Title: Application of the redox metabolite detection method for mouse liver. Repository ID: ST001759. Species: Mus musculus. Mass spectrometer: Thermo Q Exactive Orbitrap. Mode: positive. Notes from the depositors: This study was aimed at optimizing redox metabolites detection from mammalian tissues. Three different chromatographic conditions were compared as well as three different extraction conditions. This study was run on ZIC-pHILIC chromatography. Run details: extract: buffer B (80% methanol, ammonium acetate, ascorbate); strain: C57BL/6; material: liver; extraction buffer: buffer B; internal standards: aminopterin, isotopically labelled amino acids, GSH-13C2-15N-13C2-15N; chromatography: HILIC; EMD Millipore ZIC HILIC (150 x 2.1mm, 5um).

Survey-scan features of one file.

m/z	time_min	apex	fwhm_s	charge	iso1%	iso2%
233.003	6.23	5.1e5	19	1	8	-
248.149	6.26	4.4e6	20	1	12	1
157.061	6.33	1.2e6	6	-	-	-
139.050	6.36	4.2e5	20	-	-	-
138.055	6.51	5.4e6	21	1	8	1
74.096	6.51	5.1e6	11	-	-	-
157.061	6.51	1.9e6	17	1	7	-
130.159	6.64	1.3e6	18	-	-	-
104.071	6.66	5.8e5	8	-	-	-
204.134	6.79	4.3e5	23	1	15	-
128.954	6.89	6.4e5	87	-	-	-
104.071	6.91	2.0e6	18	1	4	-
148.097	6.91	2.3e5	21	-	-	-
302.160	6.91	2.0e5	18	1	15	-
101.096	6.99	7.8e5	74	-	-	-
74.097	7.01	5.0e6	8	-	-	-
129.102	7.01	3.6e5	20	-	-	-
368.094	7.01	2.0e5	18	-	-	-
170.093	7.04	1.1e6	20	1	8	-
166.072	7.04	6.4e5	27	1	7	-
188.054	7.04	2.0e5	21	-	-	-
304.175	7.06	1.8e6	17	1	15	-
130.086	7.06	5.2e5	36	1	7	-
124.100	7.06	2.4e5	17	-	-	-
130.159	7.11	1.2e6	32	-	-	-
72.081	7.11	3.7e5	18	1	6	-
786.164	7.19	4.2e5	18	1	32	9
150.998	7.26	2.0e5	17	-	-	-
74.096	7.37	6.6e6	24	-	-	-
115.050	7.37	2.5e5	11	-	-	-
116.071	7.42	7.9e6	18	1	6	1
133.061	7.42	3.4e5	17	-	-	-
74.096	7.44	7.2e6	17	-	-	-
122.084	7.44	1.7e6	18	-	-	-
182.081	7.47	1.8e6	18	1	10	-
165.055	7.47	4.2e5	20	1	11	-
160.097	7.49	6.6e5	17	1	7	-
153.041	7.49	5.2e5	18	-	-	-
285.083	7.49	4.8e5	18	1	11	-
192.108	7.49	4.7e5	20	-	-	-
136.076	7.49	3.5e5	18	1	11	-
307.065	7.52	5.4e5	18	1	11	-
175.058	7.52	2.0e5	18	-	-	-
330.140	7.52	1.9e5	18	-	-	-
101.096	7.54	1.0e6	23	-	-	-
334.186	7.57	3.5e5	14	1	15	-
143.082	7.72	1.1e6	17	1	6	-
146.081	7.72	8.1e5	17	1	6	-
161.092	7.74	2.9e5	17	-	-	-
162.104	7.79	1.9e5	15	-	-	-
290.160	7.82	1.8e6	15	1	13	-
162.113	7.84	4.4e7	8	-	-	-
89.035	7.84	2.7e5	9	-	-	-
101.096	7.89	1.5e6	14	-	-	-
190.107	7.89	3.1e5	120	1	12	-
74.096	7.92	9.4e6	35	-	-	-
129.066	7.92	4.2e5	7	-	-	-
162.105	7.92	4.2e5	10	-	-	-
163.116	7.94	4.3e6	18	1	2	-
164.116	7.94	3.4e5	16	-	-	-
114.091	7.97	7.1e5	9	-	-	-
810.133	7.97	6.5e5	13	1	34	11
162.120	7.97	3.2e5	15	-	-	-
418.157	7.97	2.3e5	26	-	-	-
160.133	7.99	7.7e6	10	1	9	-
162.106	7.99	3.7e5	15	-	-	-
198.089	7.99	2.5e5	12	-	-	-
385.128	8.02	4.1e6	15	1	16	4
146.118	8.02	2.7e6	17	1	10	-
139.123	8.02	3.2e5	38	-	-	-
101.096	8.04	1.5e6	9	-	-	-
181.008	8.04	1.4e6	26	1	5	-
175.108	8.04	6.7e5	15	1	10	-
339.027	8.04	5.0e5	21	1	10	-
407.110	8.04	4.0e5	15	1	18	-
247.129	8.04	3.0e5	14	1	13	-
333.010	8.04	2.8e5	20	-	-	-
197.090	8.04	2.0e5	17	-	-	-
129.066	8.07	6.7e5	14	1	6	-
247.057	8.12	5.7e5	17	1	9	-
269.039	8.12	1.9e5	14	-	-	-
238.099	8.14	1.2e6	6	1	14	30
130.159	8.14	1.1e6	6	-	-	-
104.071	8.14	8.4e5	26	-	-	-
204.123	8.14	6.1e5	6	-	-	-
259.092	8.14	5.5e5	15	1	13	-
221.111	8.14	3.0e5	6	1	14	-
224.083	8.14	2.8e5	6	-	-	-
144.102	8.14	2.4e5	18	-	-	-
74.096	8.19	9.3e6	14	-	-	-
574.094	8.22	1.1e6	12	1	21	4
596.077	8.22	2.5e5	12	1	19	-
276.144	8.24	1.6e6	14	1	11	-
101.096	8.24	1.6e6	12	-	-	-
100.076	8.32	5.7e5	20	1	7	-
221.111	8.32	2.5e5	9	-	-	-
74.096	8.34	8.8e6	9	1	6	-
118.086	8.34	7.8e6	17	1	5	-
350.101	8.34	1.5e6	14	1	12	5
395.159	8.34	4.5e5	15	1	16	-
372.083	8.34	4.3e5	17	1	11	-
87.044	8.34	1.9e5	18	-	-	-
205.068	8.37	7.3e5	20	1	8	-
128.954	8.37	5.5e5	17	-	-	-
262.128	8.37	2.8e5	12	1	11	-
322.106	8.39	3.6e5	14	1	13	-
90.055	8.42	2.9e5	17	-	-	-
248.113	8.49	8.2e5	12	1	9	-
233.063	8.49	3.4e5	24	1	8	-
263.073	8.60	2.1e5	18	-	-	-
493.350	8.60	2.0e5	26	-	-	-
74.096	8.62	1.0e7	16	-	-	-
234.077	8.62	2.5e6	25	1	9	5
101.096	8.62	1.9e6	24	-	-	-
244.079	8.62	1.5e6	24	1	10	-
114.091	8.62	7.9e5	39	-	-	-
241.029	8.62	5.5e5	18	1	8	-
102.128	8.62	4.1e5	114	-	-	-
250.051	8.62	3.0e5	27	1	11	-
441.154	8.62	2.6e5	9	1	19	-
219.026	8.65	2.9e5	27	-	-	-
199.130	8.65	2.5e5	39	-	-	-
120.066	8.67	1.5e6	13	1	5	-
219.047	8.67	4.3e5	9	-	-	-
415.076	8.67	3.1e5	16	1	17	-
307.026	8.69	6.4e5	25	1	8	-
441.163	8.69	3.1e5	15	1	28	-
349.117	8.69	2.3e5	20	-	-	-
407.075	8.69	2.0e5	24	-	-	-
212.095	8.72	2.4e6	208	1	10	-
391.101	8.72	1.6e6	22	-	-	-
312.116	8.72	6.0e5	15	1	16	-
386.146	8.72	3.6e5	31	1	14	-
102.055	8.72	2.3e5	16	-	-	-
521.381	8.72	2.3e5	29	-	-	-
302.070	8.72	2.1e5	33	-	-	-
290.134	8.74	3.7e6	15	1	12	2
666.132	8.74	1.1e6	15	1	27	6
118.079	8.74	2.8e5	19	-	-	-
688.114	8.74	2.4e5	13	1	31	-
156.077	8.77	3.7e7	19	1	7	-
203.053	8.77	1.5e7	27	1	6	1
178.059	8.77	6.9e6	13	1	7	-
110.071	8.77	1.8e6	21	-	-	-
383.116	8.77	4.8e5	25	-	-	-
157.074	8.77	4.0e5	19	-	-	-
187.070	8.77	3.4e5	13	-	-	-
306.154	8.79	7.2e5	15	1	17	-
165.088	8.84	1.9e6	21	-	-	-
118.086	8.84	1.3e6	7	-	-	-
390.105	8.84	4.4e5	22	-	-	-
154.059	8.84	3.0e5	10	-	-	-
169.986	8.84	2.5e5	12	-	-	-
392.105	8.84	2.3e5	24	-	-	-
252.077	8.87	2.2e6	13	1	10	5
344.146	8.87	3.0e5	13	-	-	-
268.051	8.87	2.8e5	12	-	-	-
280.092	8.89	6.5e6	10	1	8	1
90.055	8.89	5.6e6	12	-	-	-
296.066	8.89	3.2e5	10	-	-	-
344.032	8.89	2.2e5	21	-	-	-
74.096	8.94	9.0e6	12	-	-	-
118.086	8.94	4.5e6	4	1	5	-
101.096	8.94	2.4e6	21	-	-	-
128.018	8.94	1.3e6	6	-	-	-
148.004	8.94	7.4e5	31	-	-	-
204.123	8.94	6.9e5	6	-	-	-
768.121	8.94	6.8e5	12	1	28	12
162.112	8.94	6.7e5	6	-	-	-
114.066	8.94	2.6e5	15	-	-	-
180.087	8.94	2.4e5	39	-	-	-
413.998	8.94	2.2e5	25	-	-	-
198.097	8.94	2.2e5	37	-	-	-
132.077	8.97	4.0e7	12	1	0	-
133.080	8.97	1.6e6	13	1	11	-
136.061	8.97	1.2e6	7	-	-	-
114.091	8.97	8.1e5	21	-	-	-
446.159	8.97	5.9e5	13	1	17	-
370.052	8.97	5.1e5	18	1	10	-
258.121	8.97	3.1e5	13	-	-	-
248.095	8.97	3.1e5	13	-	-	-
126.017	8.97	2.8e5	6	-	-	-
350.181	8.97	2.7e5	12	-	-	-
536.119	8.97	2.4e5	15	-	-	-
230.096	8.99	1.5e7	15	1	9	5
74.096	8.99	8.0e6	9	-	-	-
90.055	8.99	6.0e6	10	1	4	-
104.107	8.99	4.6e5	12	-	-	-
184.073	8.99	3.6e5	18	-	-	-
133.074	8.99	3.5e5	16	-	-	-
259.107	8.99	2.8e5	13	-	-	-
559.158	8.99	2.8e5	16	-	-	-
125.000	8.99	2.3e5	10	-	-	-
258.110	9.02	9.2e7	13	1	9	1
186.106	9.02	1.0e6	16	1	11	-
695.133	9.02	3.1e5	12	1	21	-
97.029	9.02	1.9e5	13	-	-	-
231.093	9.02	1.9e5	13	-	-	-
348.070	9.04	5.7e7	15	1	10	2
136.062	9.04	1.5e6	12	1	7	-
84.044	9.04	9.8e5	6	-	-	-
426.047	9.04	5.9e5	16	1	14	-
233.113	9.04	5.1e5	13	1	9	-
723.114	9.04	3.6e5	16	1	32	17
126.026	9.04	2.4e5	18	-	-	-
598.099	9.04	2.4e5	16	-	-	-
848.126	9.04	2.3e5	16	-	-	-
362.083	9.04	2.1e5	16	-	-	-
336.087	9.04	1.9e5	13	-	-	-
128.018	9.07	2.4e6	7	1	3	-
129.066	9.07	9.0e5	18	-	-	-
126.017	9.07	4.0e5	16	-	-	-
143.048	9.07	2.9e5	19	-	-	-
751.094	9.07	2.5e5	16	1	33	27
147.069	9.07	2.3e5	16	-	-	-
648.062	9.07	2.0e5	22	-	-	-
101.071	9.09	4.4e5	6	-	-	-
108.011	9.09	3.9e5	18	-	-	-
126.022	9.14	5.6e7	19	1	0	5
156.077	9.14	4.5e6	9	-	-	-
251.036	9.14	2.7e6	15	1	3	9
84.044	9.14	1.7e6	6	-	-	-
127.025	9.14	1.3e6	16	-	-	-
501.066	9.14	9.9e5	16	1	12	17
773.076	9.14	8.5e5	21	1	21	34
170.058	9.14	6.7e5	15	-	-	-
626.080	9.14	5.9e5	16	1	20	27
127.021	9.14	4.9e5	16	-	-	-
376.051	9.14	4.1e5	16	-	-	-
167.048	9.14	3.6e5	18	-	-	-
130.055	9.14	2.6e5	15	-	-	-
348.052	9.14	2.2e5	15	-	-	-
171.076	9.17	4.9e5	16	1	12	-
147.076	9.19	6.0e7	16	1	6	1
130.050	9.19	4.9e7	16	1	0	1
131.053	9.19	2.7e6	13	1	2	-
101.096	9.19	2.7e6	16	-	-	-
523.048	9.19	7.4e5	24	-	-	-
148.073	9.19	4.3e5	15	-	-	-
110.027	9.19	3.0e5	16	-	-	-
398.033	9.22	4.9e5	27	-	-	-
332.561	9.24	1.6e6	16	2	22	-
542.069	9.24	4.1e5	13	1	21	-
147.096	9.24	3.9e5	13	1	13	-
130.045	9.24	3.4e5	15	-	-	-
664.116	9.29	9.0e6	15	1	24	5
74.096	9.29	7.4e6	21	-	-	-
251.069	9.29	8.0e5	15	1	11	-
169.986	9.29	3.0e5	13	-	-	-
73.790	9.29	2.9e5	13	-	-	-
73.789	9.29	2.0e5	13	-	-	-
146.092	9.32	7.7e6	16	-	-	-
169.058	9.32	1.8e6	12	1	5	-
123.055	9.32	1.8e6	18	1	7	-
190.071	9.32	1.4e6	13	1	8	-
189.123	9.32	8.9e5	16	1	11	-
172.060	9.32	3.0e5	15	-	-	-
151.048	9.32	2.8e5	12	-	-	-
133.061	9.32	2.7e5	18	-	-	-
212.053	9.34	3.5e5	12	-	-	-
686.098	9.34	3.1e5	12	1	27	-
261.144	9.37	4.3e6	13	1	13	2
114.091	9.37	7.3e5	15	-	-	-
130.159	9.39	8.2e5	88	-	-	-
101.096	9.42	2.4e6	9	-	-	-
84.044	9.42	6.5e5	25	-	-	-
288.074	9.49	4.7e5	18	-	-	-
653.121	9.49	3.6e5	15	1	28	14
308.091	9.51	1.1e8	15	1	11	4
615.174	9.51	2.1e6	12	1	22	9
179.048	9.51	1.4e6	15	1	7	5
637.157	9.51	1.3e6	13	1	26	12
90.055	9.51	6.2e5	13	1	5	-
233.059	9.51	5.8e5	15	1	9	-
76.022	9.51	3.4e5	15	-	-	-
162.022	9.51	2.6e5	13	-	-	-
330.072	9.54	1.4e7	19	1	11	4
346.047	9.54	1.7e6	21	1	11	-
194.058	9.54	9.4e5	15	1	7	-
104.071	9.56	7.0e5	9	-	-	-
114.091	9.59	7.5e5	14	-	-	-
659.139	9.61	5.3e5	15	-	-	-
76.039	9.61	2.0e5	9	-	-	-
74.096	9.64	6.5e6	6	-	-	-
352.054	9.64	6.2e5	22	1	10	-
130.050	9.66	3.4e6	15	-	-	-
152.049	9.66	5.8e5	14	-	-	-
102.055	9.66	2.8e5	15	-	-	-
154.074	9.66	2.7e5	12	-	-	-
148.060	9.69	1.0e7	14	1	5	1
106.050	9.69	2.6e5	17	-	-	-
222.079	9.72	5.6e5	14	1	8	-
192.024	9.72	3.3e5	9	-	-	-
76.039	9.72	3.0e5	11	-	-	-
234.077	9.72	2.9e5	11	-	-	-
238.045	9.74	3.0e5	11	-	-	-
216.063	9.77	7.4e5	15	1	4	-
118.061	9.77	3.6e5	17	-	-	-
222.029	9.77	2.1e5	9	-	-	-
206.055	9.79	1.6e6	12	1	6	-
74.096	9.82	6.8e6	12	1	5	-
399.144	9.82	5.4e6	14	1	16	4
582.061	9.82	2.4e5	14	1	23	-
184.062	9.82	2.2e5	12	-	-	-
184.073	9.84	6.3e7	15	1	5	1
101.096	9.84	3.0e6	32	-	-	-
262.050	9.84	2.2e6	15	1	4	3
560.079	9.84	1.4e6	15	1	16	6
367.139	9.84	1.2e6	9	1	11	-
125.000	9.84	2.2e5	14	-	-	-
400.051	9.84	2.2e5	11	-	-	-
98.984	9.87	1.0e6	8	-	-	-
378.068	9.87	9.0e5	11	1	9	-
114.091	9.87	7.6e5	22	-	-	-
134.045	9.87	4.7e5	14	-	-	-
117.091	9.87	4.7e5	157	-	-	-
185.071	9.87	2.4e5	15	-	-	-
184.083	9.89	2.9e5	14	-	-	-
272.980	9.89	2.0e5	16	-	-	-
159.076	9.92	9.1e5	15	1	8	-
162.076	9.92	4.8e5	18	-	-	-
184.067	9.92	4.7e5	15	-	-	-
388.998	9.92	4.4e5	14	1	10	-
216.985	9.92	4.1e5	23	-	-	-
184.082	9.92	3.2e5	15	-	-	-
173.021	9.94	5.9e6	13	1	3	1
118.086	9.94	2.7e6	6	-	-	-
195.003	9.94	2.3e6	14	1	4	2
258.110	9.94	1.1e6	6	-	-	-
176.103	9.94	9.7e5	17	1	7	-
162.112	9.94	9.7e5	6	-	-	-
333.140	9.94	9.6e5	11	1	13	-
345.034	9.94	5.9e5	9	-	-	-
132.077	9.94	5.6e5	9	-	-	-
204.123	9.94	5.3e5	6	-	-	-
342.139	9.94	5.2e5	8	-	-	-
309.129	9.94	4.6e5	6	-	-	-
306.129	9.94	4.0e5	13	1	12	-
367.016	9.94	3.5e5	11	-	-	-
164.074	9.94	3.4e5	19	-	-	-
250.998	9.94	2.9e5	16	-	-	-
126.022	9.94	2.6e5	6	-	-	-
102.128	9.94	2.5e5	89	-	-	-
140.011	9.94	2.1e5	13	-	-	-
218.079	9.97	2.0e5	11	-	-	-
428.036	10.02	3.6e6	16	1	11	3
497.057	10.02	2.1e5	11	-	-	-
166.071	10.05	7.5e5	18	1	6	-
450.019	10.05	4.0e5	18	1	11	-
325.043	10.12	2.2e6	15	1	10	2
205.082	10.12	2.2e6	13	1	7	-
608.089	10.12	1.2e6	15	1	19	7
204.087	10.12	6.5e5	15	1	7	23
347.025	10.12	5.3e5	13	1	9	-
138.055	10.12	2.0e5	17	-	-	-
212.043	10.12	2.0e5	13	-	-	-
489.115	10.16	1.8e6	13	1	17	3
630.071	10.16	4.4e5	18	1	18	-
176.067	10.16	3.6e5	15	-	-	-
357.122	10.16	2.5e5	15	1	18	-
159.138	10.23	1.3e6	152	-	-	-
365.105	10.23	2.3e5	26	1	20	-
177.141	10.23	1.9e5	33	-	-	-
234.077	10.27	2.0e5	26	-	-	-
175.083	10.34	4.1e5	20	-	-	-
349.054	10.38	9.3e5	15	1	10	-
128.954	10.38	4.6e5	24	-	-	-
371.036	10.38	3.9e5	15	1	13	-
74.096	10.42	5.0e6	22	-	-	-
137.046	10.42	3.5e5	15	-	-	-
364.121	10.42	2.3e5	11	-	-	-
342.139	10.42	2.2e5	15	-	-	-
97.991	10.42	2.1e5	554	-	-	-
277.139	10.45	3.0e5	13	1	11	-
142.026	10.56	3.4e5	18	-	-	-
142.948	10.56	3.3e5	9	-	-	-
379.084	10.64	3.9e5	15	1	14	-
374.129	10.64	2.4e5	15	1	18	-
324.059	10.64	2.0e5	28	1	12	-
74.096	10.67	4.8e6	22	-	-	-
283.019	10.71	5.3e5	22	1	8	-
177.149	10.82	2.6e7	579	1	10	-
101.096	10.82	2.7e6	76	-	-	-
159.138	10.82	1.5e6	24	1	10	-
243.026	10.82	4.3e5	18	-	-	-
237.016	10.82	4.1e5	13	1	9	-
233.149	10.82	2.1e5	15	-	-	-
261.037	10.82	2.1e5	15	-	-	-
219.005	10.85	8.0e5	13	1	8	-
313.029	10.85	5.7e5	13	1	8	-
273.037	10.85	2.8e5	15	-	-	-
447.068	10.89	2.5e5	13	-	-	-
177.141	10.93	1.9e5	55	-	-	-
159.138	10.96	1.3e6	15	-	-	-
405.009	10.96	1.1e6	15	1	10	3
422.036	10.96	5.6e5	15	1	8	-
584.089	10.96	4.9e5	15	1	16	4
589.045	10.96	4.1e5	15	-	-	-
508.003	10.96	3.1e5	18	1	12	-
611.026	10.96	2.0e5	15	-	-	-
